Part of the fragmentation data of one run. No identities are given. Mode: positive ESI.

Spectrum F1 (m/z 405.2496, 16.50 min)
m/z;Intensität
135.0666;2.5
219.1242;3.3
291.1945;20.4
303.1820;100.0
321.1923;9.4
375.2520;56.7

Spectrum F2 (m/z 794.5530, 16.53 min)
m/z;Intensität
479.3134;2.3
563.3711;84.5
581.3821;11.4
591.3652;2.8
629.4181;6.0
647.4293;100.0
665.4393;18.6

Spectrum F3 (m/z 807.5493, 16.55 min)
m/z;Intensität
462.2874;6.2
479.3111;7.4
489.2982;5.7
497.3227;4.5
507.3080;8.1
545.3613;7.0
563.3704;82.5
581.3821;19.4
591.3661;14.2
629.4163;3.5
647.4287;100.0
665.4390;21.8
675.4225;6.3
731.4854;9.5

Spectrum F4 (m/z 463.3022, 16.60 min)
m/z;Intensität
350.4022;4.3
351.3595;4.6
370.8382;18.5
376.4167;5.0
389.3886;4.4
403.4444;8.0
405.3823;100.0
406.4103;8.4
407.3347;5.6
417.3682;4.9
431.2773;5.2
444.4693;13.4
445.4499;57.7
446.2816;41.1

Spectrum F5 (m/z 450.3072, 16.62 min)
m/z;Intensität
405.4026;100.0
406.2458;3.9
432.4935;12.4
433.5289;11.3

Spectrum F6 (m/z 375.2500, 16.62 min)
m/z;Intensität
190.1101;2.5
207.1368;8.4
234.1239;3.2
255.2320;14.0
256.2356;5.8
259.1444;4.2
274.1678;5.1
291.1944;100.0
318.1817;8.2
332.2338;3.9
375.2517;30.9

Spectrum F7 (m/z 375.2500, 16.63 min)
m/z;Intensität
217.1371;3.9
232.2801;3.1
259.2635;28.5
274.3223;66.9
275.3200;2.7
291.3655;100.0
292.3462;7.8
301.2996;3.3
317.3644;17.9
318.3525;19.6
319.3472;3.0
330.4105;3.7
331.3881;6.7
357.4283;12.2

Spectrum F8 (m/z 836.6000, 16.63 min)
m/z;Intensität
207.9986;3.7
563.3704;50.2
581.3805;7.0
591.3620;3.3
629.4147;4.6
647.4288;100.0
665.4390;21.2
675.4229;2.0
731.4845;9.2
749.4992;9.2

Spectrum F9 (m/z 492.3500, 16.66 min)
m/z;Intensität
140.1430;3.0
303.1810;8.1
362.1595;5.2
363.2742;100.0
364.2776;60.1
375.2516;8.3
379.2702;10.4
380.2735;6.9
393.3215;6.5
394.3258;4.7
405.2510;8.7
417.2186;3.8
418.2218;19.7
474.2849;6.5

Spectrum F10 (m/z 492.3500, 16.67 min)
m/z;Intensität
363.4261;100.0
364.4148;42.4
379.4234;21.5
380.4190;10.1
404.7875;2.6
405.4170;61.0
418.3365;4.1
433.4878;3.7
434.5102;2.9
436.4796;5.8
473.5177;4.3
474.4948;32.1
475.5805;4.1
483.9568;3.5

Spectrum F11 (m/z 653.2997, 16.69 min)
m/z;Intensität
541.3479;19.4
579.3727;9.6
597.3740;100.0
635.3605;6.4

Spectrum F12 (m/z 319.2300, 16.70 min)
m/z;Intensität
135.1322;12.5
149.0945;5.9
177.1424;3.8
179.2164;7.2
191.1763;13.6
197.2172;38.4
217.1699;16.1
231.2192;3.6
245.2709;3.3
263.2941;6.2
273.3384;11.3
283.2669;5.9
300.2678;4.7
301.2894;100.0

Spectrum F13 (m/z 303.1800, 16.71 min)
m/z;Intensität
135.1449;14.9
149.1606;11.0
181.1576;14.0
190.8079;22.7
201.1934;8.7
219.1861;40.5
220.1770;15.6
233.2218;10.0
246.9655;98.2
257.2836;32.4
261.2062;7.4
275.3008;11.2
285.2608;100.0
286.0732;7.1

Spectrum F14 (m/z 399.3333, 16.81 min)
m/z;Intensität
199.1582;12.5
255.2237;12.3
277.2854;3.5
299.3220;100.0
315.3126;2.3
325.3785;2.8
339.4124;12.4
340.6564;5.8
343.3202;6.1
353.3665;6.5
367.4278;2.5
381.4356;55.5
382.4280;4.4

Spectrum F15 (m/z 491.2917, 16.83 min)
m/z;Intensität
136.0526;6.2
305.0939;7.6
307.1097;3.2
319.1098;3.3
361.1570;47.5
363.1721;10.3
363.2745;17.3
375.1721;2.5
417.2193;100.0
473.2825;13.7

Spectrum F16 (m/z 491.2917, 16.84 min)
m/z;Intensität
363.3979;11.0
417.3552;25.9
419.3800;3.7
435.3467;23.4
473.3913;100.0
474.0984;7.2

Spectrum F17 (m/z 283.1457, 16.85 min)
m/z;Intensität
114.1529;3.0
133.1366;3.8
151.1338;16.8
191.1991;7.3
199.2431;8.4
207.1820;3.7
227.2221;100.0
240.2464;3.8
241.1989;6.1
248.2502;12.4

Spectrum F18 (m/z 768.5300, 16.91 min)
m/z;Intensität
281.3365;5.0
647.5742;6.5
648.6383;24.5
649.6776;97.1
650.8081;3.4
653.4812;5.5
655.6864;2.9
656.7511;3.2
675.7512;2.7
705.5891;2.8
736.7137;3.4
750.6078;21.2
751.6781;100.0
760.2977;18.8

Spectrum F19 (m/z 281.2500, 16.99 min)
m/z;Intensität
95.1210;51.4
121.1126;43.9
135.1551;47.0
139.1465;51.6
141.1809;59.4
155.1424;100.0
161.1682;36.3
189.2034;53.4
205.2629;64.0
206.1802;28.3
224.2763;83.2
249.2758;25.4

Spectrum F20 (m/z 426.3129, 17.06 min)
m/z;Intensität
181.2057;5.8
254.2773;5.1
307.3405;5.9
349.3918;5.7
363.3324;26.0
364.0724;4.9
381.4329;29.4
382.2986;9.4
383.2842;6.8
391.4399;12.7
398.4556;3.9
407.4296;13.5
409.4758;100.0
410.4849;7.6

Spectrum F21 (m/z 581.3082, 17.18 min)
m/z;Intensität
339.4035;34.5
460.4145;2.4
496.4156;2.6
505.5003;4.8
521.5697;3.7
523.5660;5.4
524.4711;3.4
525.3625;41.8
526.3818;8.1
536.5817;3.2
562.8342;7.7
563.5012;100.0
564.5378;7.7
572.3503;5.4

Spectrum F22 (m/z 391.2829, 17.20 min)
m/z;Intensität
149.0611;32.7
167.1265;6.6
195.2447;6.8
261.0968;9.0
269.3382;16.6
279.2943;32.5
306.3294;8.7
307.3356;12.1
318.3730;5.5
321.3280;60.7
335.3607;16.1
355.4103;13.4
373.4449;100.0
374.3584;13.8

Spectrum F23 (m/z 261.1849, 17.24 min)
m/z;Intensität
135.1635;15.2
175.1922;11.1
177.2119;100.0
188.2225;2.0
189.2037;6.7
203.2416;15.9
204.0984;7.3
233.2849;5.6
243.2805;73.2
244.2732;6.7

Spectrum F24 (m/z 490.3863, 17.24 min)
m/z;Intensität
136.0525;0.8
140.1071;1.2
140.1434;0.9
156.1387;1.1
223.1305;1.5
249.1462;0.5
335.2561;3.2
361.2718;1.4
377.2541;8.5
378.2610;12.9
406.3076;0.5
472.3530;0.6
490.3863;100.0

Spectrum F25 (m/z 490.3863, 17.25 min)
m/z;Intensität
140.1798;3.0
223.2302;6.6
335.3728;22.0
336.4058;3.4
361.4018;5.9
377.4020;53.2
378.3927;100.0
379.3618;3.5
427.4486;2.5
434.5016;2.9
445.4573;4.2
472.5118;17.6
473.5243;5.9
474.5669;3.4

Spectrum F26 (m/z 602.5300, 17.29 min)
m/z;Intensität
140.1792;17.0
448.5289;4.1
462.6577;2.4
463.5604;54.2
474.4949;8.8
490.5903;100.0
491.5177;3.3
544.5210;2.3
584.5764;7.1
585.5614;11.7
593.8113;17.8

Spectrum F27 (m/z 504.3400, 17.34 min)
m/z;Intensität
103.0859;2.7
209.1810;6.3
210.2079;5.6
235.2305;5.6
236.1942;3.8
278.3426;3.2
279.2750;2.8
322.3498;4.8
373.3604;42.1
374.3073;100.0
375.3168;40.1
445.4052;3.3
486.4696;32.0
487.4738;16.4

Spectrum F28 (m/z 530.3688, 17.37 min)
m/z;Intensität
292.2292;11.4
336.4099;17.0
359.3748;12.8
373.3028;100.0
403.2966;15.0
404.3298;33.3
467.3639;20.4
471.5058;16.5
485.4521;78.5
486.4989;13.2
511.8943;12.3
512.5646;40.3
513.5032;15.9
521.8017;12.0

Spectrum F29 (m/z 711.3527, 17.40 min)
m/z;Intensität
580.8645;17.5
581.6592;50.7
582.7083;58.0
598.5807;22.2
599.7303;31.8
636.7811;18.2
651.7272;41.6
652.7650;17.4
653.6111;36.7
675.8065;16.2
679.7290;32.1
692.9539;42.9
693.6970;100.0
694.5533;76.6

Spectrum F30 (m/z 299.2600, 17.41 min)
m/z;Intensität
123.1474;10.2
141.1202;10.0
145.1264;10.6
149.0822;79.4
183.1391;16.0
198.2075;17.6
199.1937;29.7
211.2027;28.9
213.0458;13.7
217.2739;21.1
221.1570;12.7
239.2495;30.7
243.2754;100.0
268.3345;10.2

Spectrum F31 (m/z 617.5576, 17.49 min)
m/z;Intensität
140.1434;48.9
254.1724;6.9
366.2973;11.3
393.3087;17.5
478.4229;19.5
504.4427;1.1
505.4336;40.8
617.5595;100.0

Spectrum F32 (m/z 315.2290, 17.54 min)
m/z;Intensität
149.1051;20.9
151.1288;11.2
203.2489;13.0
229.2344;11.1
231.2626;19.3
245.2741;16.0
255.2866;11.0
257.2980;19.6
273.2737;13.2
279.3053;9.4
287.3362;20.8
296.6910;30.8
297.3452;100.0
298.3652;39.5

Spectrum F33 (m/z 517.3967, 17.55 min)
m/z;Intensität
362.2672;2.5
363.2747;9.7
364.2823;3.5
388.2825;6.8
390.2981;2.8
431.3372;100.0
444.3451;3.6
461.3354;9.7
487.4000;11.6
517.3980;85.0

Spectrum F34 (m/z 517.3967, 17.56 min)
m/z;Intensität
362.3762;6.5
363.3858;4.0
364.4042;26.4
390.4333;4.9
430.4414;2.9
431.4812;100.0
432.3300;3.4
444.4916;2.6
461.4508;23.6
487.5121;44.7
499.5304;6.6

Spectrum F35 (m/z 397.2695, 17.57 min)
m/z;Intensität
149.1482;13.1
163.1846;4.6
219.1580;4.9
247.2879;3.2
271.2823;26.0
275.2929;38.7
323.4010;8.9
337.4006;16.6
338.4093;3.5
341.3589;35.1
353.4247;3.5
369.4343;5.3
379.4641;100.0
388.9547;3.5

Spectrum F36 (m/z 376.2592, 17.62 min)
m/z;Intensität
278.3265;4.1
292.2989;7.7
293.3075;37.4
302.3260;19.8
316.3592;5.2
317.3300;7.1
318.3492;8.5
319.3899;5.0
320.3353;5.8
330.3998;6.8
344.4180;5.7
346.3527;3.8
358.4330;100.0
359.4084;18.2

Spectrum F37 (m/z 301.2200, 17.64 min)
m/z;Intensität
135.1534;13.4
149.0788;19.5
189.1819;7.7
217.0929;29.0
231.2506;19.9
243.2572;17.1
245.2431;58.2
245.8706;12.1
255.3043;7.0
259.3141;7.9
264.2501;24.7
283.3106;100.0
284.2077;6.0
292.1637;10.7

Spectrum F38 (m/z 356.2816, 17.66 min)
m/z;Intensität
171.1686;9.8
184.0692;11.8
199.1243;43.2
204.1992;9.9
272.3202;9.6
284.3068;40.8
300.3415;100.0
310.3763;16.7
320.3867;83.4
340.3400;26.6
342.4048;10.1

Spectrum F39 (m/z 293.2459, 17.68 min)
m/z;Intensität
109.1377;50.6
123.1395;65.6
139.0947;42.7
149.1960;76.1
151.0718;78.7
166.9657;72.3
171.0758;24.5
177.1838;29.6
178.0933;29.2
181.2111;61.1
195.1835;100.0
196.0396;25.3
215.1971;21.2
249.2960;71.8

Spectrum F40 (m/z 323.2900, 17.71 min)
m/z;Intensität
109.1301;27.7
123.1161;58.0
135.0877;14.1
149.1820;20.2
165.1702;15.6
191.1776;41.9
201.1504;28.7
210.2103;13.5
211.2190;14.7
239.1301;17.3
263.3188;20.2
267.2597;48.5
287.3337;100.0
304.6888;14.1

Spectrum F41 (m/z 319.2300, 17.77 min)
m/z;Intensität
119.1211;19.5
123.0906;6.5
135.0639;6.6
149.0765;17.1
175.1740;5.8
191.1876;7.7
197.1837;54.9
201.2569;8.1
217.1553;6.0
235.2689;9.5
263.2318;10.4
273.2703;10.5
283.3046;5.6
301.3277;100.0

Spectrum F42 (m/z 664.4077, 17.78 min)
m/z;Intensität
157.0663;32.3
229.1921;3.5
271.0959;26.8
385.2577;3.1
551.5762;10.8
552.5327;11.2
573.4468;3.6
607.6044;9.3
608.6039;54.0
613.5892;2.9
615.4202;100.0
616.3737;4.6
646.6398;5.3
647.7025;3.8

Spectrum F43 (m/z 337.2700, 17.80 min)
m/z;Intensität
121.1159;2.4
123.1378;5.8
137.1502;4.0
205.2467;2.8
209.2480;4.4
215.2410;6.2
225.2184;3.2
255.2876;2.4
277.3004;4.5
281.1226;16.1
309.3374;2.8
318.7892;4.9
319.3983;100.0
320.1082;14.5

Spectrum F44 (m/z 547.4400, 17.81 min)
m/z;Intensität
281.1953;2.1
349.2586;44.9
379.2570;2.7
393.3214;10.0
434.3733;3.2
435.3195;21.1
444.3815;3.2
461.3835;93.4
474.3922;2.6
491.3817;1.9
547.4444;100.0

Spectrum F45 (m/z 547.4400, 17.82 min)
m/z;Intensität
379.4079;4.5
405.4551;3.5
435.4680;100.0
436.1421;6.8
462.4952;8.2
491.5929;5.7
517.6884;11.7
529.5816;14.9
530.5618;21.2

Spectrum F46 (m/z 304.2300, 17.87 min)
m/z;Intensität
191.1437;1.6
246.1855;2.3
286.2168;74.5
304.2268;100.0

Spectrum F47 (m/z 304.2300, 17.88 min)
m/z;Intensität
286.2939;100.0

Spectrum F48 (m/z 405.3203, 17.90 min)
m/z;Intensität
251.2589;100.0
279.2150;9.5
303.2282;12.3
304.2664;5.7
331.3586;21.6
333.3722;29.8
347.4140;10.5
349.3540;9.1
363.4184;5.3
369.3978;5.9
386.3728;8.3
387.4098;57.5
388.3942;9.7
390.3962;28.3

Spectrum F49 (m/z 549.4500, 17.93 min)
m/z;Intensität
281.3166;11.5
282.2806;5.1
349.4233;2.1
350.4236;3.1
394.4786;17.9
395.4717;3.4
436.5125;100.0
437.4620;39.6
438.1031;3.0
462.5560;13.5
463.5475;7.7
531.5947;3.0
540.6599;4.3

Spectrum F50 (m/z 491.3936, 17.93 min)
m/z;Intensität
140.1435;2.4
225.1462;3.4
276.2062;2.2
363.2740;8.6
364.2776;5.5
379.2693;82.0
380.2743;100.0
491.3946;60.8

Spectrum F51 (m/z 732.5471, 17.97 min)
m/z;Intensität
97.1013;5.5
99.1170;2.5
111.1170;3.4
117.0911;15.5
131.0703;6.6
133.0860;100.0
161.1169;2.0
169.1953;3.0
175.0965;3.4
177.1122;26.9
184.0735;71.3
221.1380;2.9
257.2479;3.3

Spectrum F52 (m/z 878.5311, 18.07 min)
m/z;Intensität
229.2433;12.2
271.1435;100.0
384.2708;11.3
385.2413;24.0
499.5247;11.5
571.4342;10.5
693.6718;11.4
801.8115;12.7
815.7595;11.6
841.3341;8.8
842.8981;18.8
843.7343;83.6
860.9268;11.5
861.8260;31.4

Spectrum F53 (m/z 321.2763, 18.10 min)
m/z;Intensität
123.0829;2.7
191.1838;2.6
209.2681;100.0
210.1303;8.6
263.2819;2.2
265.3283;3.1
285.3282;3.5

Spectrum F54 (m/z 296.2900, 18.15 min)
m/z;Intensität
114.1300;6.9
126.1580;6.1
128.1581;15.1
185.2325;8.4
199.1111;3.5
212.2695;100.0
213.1782;8.2
241.2790;5.1

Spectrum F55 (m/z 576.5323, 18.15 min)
m/z;Intensität
140.1435;24.3
213.1461;0.6
325.2712;2.9
352.2820;4.9
437.3964;9.3
464.4075;29.4
576.5338;100.0

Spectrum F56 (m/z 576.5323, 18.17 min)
m/z;Intensität
213.2564;21.6
325.3982;62.9
430.3773;68.3
462.7038;21.1
465.6621;71.2
513.5664;27.4
518.5269;46.1
519.7423;26.0
531.6135;26.5
541.5779;21.4
548.6561;20.6
557.7656;19.6
558.6049;100.0
559.5816;88.6

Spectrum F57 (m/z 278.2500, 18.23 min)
m/z;Intensität
122.1601;5.0
125.0705;3.7
127.1211;59.2
141.0838;100.0
151.1969;6.2
152.1773;22.3
163.0817;4.8
166.2143;34.7
179.0266;3.9
232.2662;6.8
233.2928;6.7
243.2946;3.8
260.2985;91.5
261.0731;15.6

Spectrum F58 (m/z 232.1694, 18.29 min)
m/z;Intensität
80.9915;9.6
109.1337;76.0
121.1272;18.6
136.1716;100.0
140.1263;15.3
149.1571;37.1
153.1341;23.0
169.2188;45.4
174.2058;9.2
186.2358;10.9
191.2123;35.7
195.8749;47.6
204.1152;33.0
216.0117;9.5

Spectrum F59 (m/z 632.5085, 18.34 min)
m/z;Intensität
365.4272;5.3
433.5255;7.3
434.5031;6.5
518.9951;3.2
519.6295;25.0
520.5959;100.0
521.5986;3.4
545.6743;19.1
546.6674;29.5
558.7265;2.4
559.6766;4.9
560.6546;4.8
614.6838;2.7
617.6840;4.8

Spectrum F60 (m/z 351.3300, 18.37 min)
m/z;Intensität
109.1482;81.2
149.0827;34.9
151.1990;100.0
151.9010;16.6
155.0959;9.8
163.1675;17.2
179.2067;11.9
209.2487;29.1
223.2425;11.0
229.2671;20.3
235.2512;10.1
295.2729;50.0
305.3688;34.8
332.8488;40.1

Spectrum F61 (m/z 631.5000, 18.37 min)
m/z;Intensität
140.1434;5.0
141.1469;0.6
365.2535;2.6
433.3159;9.5
459.3677;1.6
463.3148;0.7
477.3786;14.7
502.3839;0.7
519.3767;16.4
545.4410;16.2
558.4476;1.3
559.4578;1.8
616.4786;2.2
631.5012;100.0

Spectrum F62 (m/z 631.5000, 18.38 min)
m/z;Intensität
433.5126;25.5
459.5293;3.3
478.5726;3.1
518.6669;11.2
519.5740;100.0
520.1931;7.2
532.0019;3.3
545.6359;92.0
558.6453;6.1
559.6635;4.0
575.6705;4.6
601.6741;3.1
613.6929;5.0
616.7222;7.2

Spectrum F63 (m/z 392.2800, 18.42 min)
m/z;Intensität
291.2870;11.5
308.3494;2.6
375.4495;100.0

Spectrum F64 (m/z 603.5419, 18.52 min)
m/z;Intensität
102.0916;1.6
140.1434;77.7
220.1331;2.5
240.1570;5.8
352.2821;7.3
379.2929;17.8
464.4075;14.3
491.4185;42.6
603.5435;100.0

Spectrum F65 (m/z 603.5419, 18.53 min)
m/z;Intensität
140.1365;4.5
352.3651;3.9
379.3945;18.5
464.5241;21.0
490.7359;3.6
491.5466;100.0
492.2859;5.4
545.4764;2.2
585.5318;5.1
586.5836;2.3

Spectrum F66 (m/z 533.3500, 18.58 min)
m/z;Intensität
421.4046;17.5
457.5064;11.1
473.4320;23.4
475.4402;25.5
476.4792;10.0
477.3823;12.7
487.5591;12.9
488.5368;31.2
489.5720;9.8
497.4886;22.8
501.4832;17.2
514.5204;19.0
515.4982;100.0
516.4149;25.2

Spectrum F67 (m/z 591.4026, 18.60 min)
m/z;Intensität
478.5845;12.0
479.5675;9.5
504.6502;2.6
531.5674;3.4
533.5095;100.0
535.5107;2.2
573.5253;14.4
574.5681;14.6

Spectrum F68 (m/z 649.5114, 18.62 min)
m/z;Intensität
292.3022;6.1
433.4551;12.7
519.5206;12.8
536.6254;16.8
537.5639;100.0
545.6039;20.6
546.6298;17.9
563.6437;9.1
593.5637;7.6
601.6677;10.9
602.7467;9.3
616.6584;8.2
631.6913;88.9
632.6319;47.0

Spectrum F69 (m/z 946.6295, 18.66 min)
m/z;Intensität
255.2897;36.2
387.4009;2.4
675.5439;3.5
885.8051;2.1
929.2457;11.4
929.8473;100.0
930.5684;3.6

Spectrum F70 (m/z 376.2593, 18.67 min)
m/z;Intensität
209.2444;5.5
274.2796;6.3
275.3403;4.7
290.3000;4.0
291.3010;8.2
292.3228;33.6
293.3382;33.6
302.3327;16.8
305.3602;4.7
316.3771;8.5
317.2830;4.1
357.4024;12.9
358.3861;100.0
359.4148;24.6

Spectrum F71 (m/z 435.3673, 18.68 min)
m/z;Intensität
323.3761;100.0
379.2804;10.9
417.4815;9.8

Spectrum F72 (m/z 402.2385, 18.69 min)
m/z;Intensität
262.3211;5.1
279.3072;5.8
300.3179;5.0
317.3785;7.5
318.3372;100.0
339.4066;21.8
344.3965;14.0
345.3538;12.3
346.3904;10.7
357.4257;14.0
367.4019;7.0
383.4510;57.0
384.4416;77.6
385.3831;23.6

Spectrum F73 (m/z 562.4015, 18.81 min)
m/z;Intensität
313.0390;9.6
433.1286;16.2
449.4901;11.3
450.4888;65.5
454.6901;8.8
495.7390;28.6
499.5370;12.3
505.6589;9.4
517.5806;10.3
543.5938;20.4
544.5684;100.0
545.4947;33.3
553.3372;22.2
554.1866;13.1

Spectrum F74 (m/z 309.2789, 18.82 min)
m/z;Intensität
95.0856;38.6
109.1013;100.0
111.1170;17.3
119.0492;46.1
121.1014;20.2
123.1170;55.4
137.1324;30.2
149.0598;27.5
149.1325;27.5
151.1483;40.1
163.1482;17.3
253.0525;31.7
291.2672;22.8
309.2753;58.9

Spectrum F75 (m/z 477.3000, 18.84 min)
m/z;Intensität
363.3386;2.1
364.3287;7.7
365.3275;9.6
419.3464;8.0
420.4179;44.2
421.3706;100.0
422.0373;5.0
458.4289;3.1
459.4637;10.6

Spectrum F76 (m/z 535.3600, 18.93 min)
m/z;Intensität
99.0289;28.3
106.9168;31.7
109.1016;32.8
123.1169;28.8
140.1436;48.4
149.0583;39.7
162.9560;46.0
184.0737;68.8
216.9611;27.4
386.4570;30.7
476.2238;100.0
479.2691;28.7
493.1441;31.9

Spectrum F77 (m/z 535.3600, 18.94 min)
m/z;Intensität
422.4914;9.3
423.4987;7.3
433.4897;3.9
472.5280;4.8
475.4207;100.0
476.5063;29.6
477.5392;11.8
478.5232;5.8
479.3892;10.9
490.5666;7.2
503.6070;3.7
516.6123;8.7
517.5690;33.5
526.5281;4.1

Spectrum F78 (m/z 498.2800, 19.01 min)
m/z;Intensität
104.1071;0.5
184.0735;10.5
185.0773;4.4
186.0777;3.1
441.2172;10.5
442.2198;8.7
498.2828;100.0

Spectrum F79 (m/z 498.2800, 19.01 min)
m/z;Intensität
184.1322;47.4
185.1127;21.5
186.1775;12.1
441.3472;100.0
442.3510;46.2
453.5093;3.9
479.5263;37.6
480.4919;47.1

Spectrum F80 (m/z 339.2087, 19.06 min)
m/z;Intensität
112.9623;2.3
163.1749;2.7
209.2603;2.3
217.2321;3.6
235.2961;2.5
255.2838;4.1
269.2782;12.4
283.3288;11.0
321.3920;100.0
322.3278;8.4

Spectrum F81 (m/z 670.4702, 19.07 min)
m/z;Intensität
195.0522;49.0
196.1508;72.7
557.5963;9.2
558.5242;15.7
594.6776;5.1
607.6073;5.3
610.6855;11.8
612.7398;6.0
614.5032;6.9
622.5991;8.4
625.4675;9.4
635.6223;12.4
652.6129;31.2
653.4698;100.0

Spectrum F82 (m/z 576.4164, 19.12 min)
m/z;Intensität
436.4848;20.8
462.5103;13.3
463.5237;63.1
464.4590;100.0
475.4561;12.4
476.4025;9.8
477.4420;17.5
502.5963;12.0
517.5018;8.1
518.4946;14.6
548.6175;42.3
557.5601;14.3
558.5676;73.9
559.5258;52.0

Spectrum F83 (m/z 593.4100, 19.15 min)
m/z;Intensität
480.5413;10.2
517.6002;5.5
519.5573;4.0
533.5080;8.4
534.5974;20.6
535.5512;100.0
537.4636;8.8
548.6493;3.4
561.5933;4.8
574.6548;3.5
575.5900;25.6
576.4904;8.4
581.7797;3.9
584.7834;13.4

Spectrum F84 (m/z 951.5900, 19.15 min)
m/z;Intensität
251.0481;3.3
307.1091;22.9
308.1128;17.0
309.1162;4.6
363.1720;100.0
364.1757;95.9
365.1776;36.0
419.2340;20.9
420.2382;33.2
421.2404;10.7
476.3056;4.9
519.2604;3.4
895.3704;2.1
951.5791;17.0

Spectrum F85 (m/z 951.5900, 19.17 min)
m/z;Intensität
251.1142;7.8
252.2202;3.9
307.1902;11.2
308.2344;6.9
363.3269;44.8
364.2889;49.6
365.2554;16.3
419.3964;36.5
420.3888;49.0
421.3842;22.4
475.4507;54.2
476.4796;100.0
477.4564;53.1
895.8889;2.9

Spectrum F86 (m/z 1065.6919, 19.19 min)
m/z;Intensität
282.2285;16.8
397.3593;8.5
574.5150;5.4
590.5338;5.6
591.7133;8.1
906.6396;6.0
989.6143;6.0
1004.7622;7.0
1005.8013;21.1
1006.7332;7.5
1007.8220;18.7
1015.7661;7.6
1047.7406;23.2
1049.0560;100.0

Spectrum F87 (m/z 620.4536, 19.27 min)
m/z;Intensität
508.4904;25.4
522.7709;3.4
533.4156;2.1
535.4338;5.4
560.7018;4.5
561.7036;2.9
562.6235;5.0
564.4519;3.8
565.4225;100.0
575.2186;5.5
584.6754;2.3
602.6664;16.1
603.5497;5.0

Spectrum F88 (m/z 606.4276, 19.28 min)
m/z;Intensität
466.5344;12.7
492.5571;20.4
493.5861;93.8
494.6045;100.0
532.7745;9.7
548.6227;26.1
550.6277;12.7
551.5208;16.0
570.6548;10.8
574.6997;9.9
587.7928;12.3
588.6235;65.2
589.5391;64.2
597.8513;14.7

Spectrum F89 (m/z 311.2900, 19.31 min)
m/z;Intensität
83.0927;8.3
95.0991;17.3
109.1505;53.8
125.1670;12.8
127.1188;18.5
137.1508;26.7
139.1443;4.8
149.1714;17.5
151.2002;100.0
165.1761;41.9
177.1456;8.6
219.2674;5.8
269.3227;4.7
276.3369;7.0

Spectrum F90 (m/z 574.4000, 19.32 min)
m/z;Intensität
100.1122;100.0
184.0735;5.4
225.1486;2.3
277.2165;8.3
311.1856;2.2
462.3793;3.7
549.2647;2.3
550.2689;2.2

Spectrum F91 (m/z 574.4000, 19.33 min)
m/z;Intensität
419.4571;4.0
423.4995;4.6
475.4626;100.0
476.3958;3.7
513.5003;5.9
514.4695;8.0
517.4645;10.1
518.4087;7.0
529.4279;3.3
539.6561;3.2
555.7652;3.8
556.7345;15.0
557.6071;75.0
558.6618;4.2

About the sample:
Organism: Homo sapiens
Instrument: LTQ Orbitrap Velos
Material: primary human airway epithelial cells
Time: 24 h
Method: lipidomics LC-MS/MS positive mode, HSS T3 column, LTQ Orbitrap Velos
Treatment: mock infection
Study: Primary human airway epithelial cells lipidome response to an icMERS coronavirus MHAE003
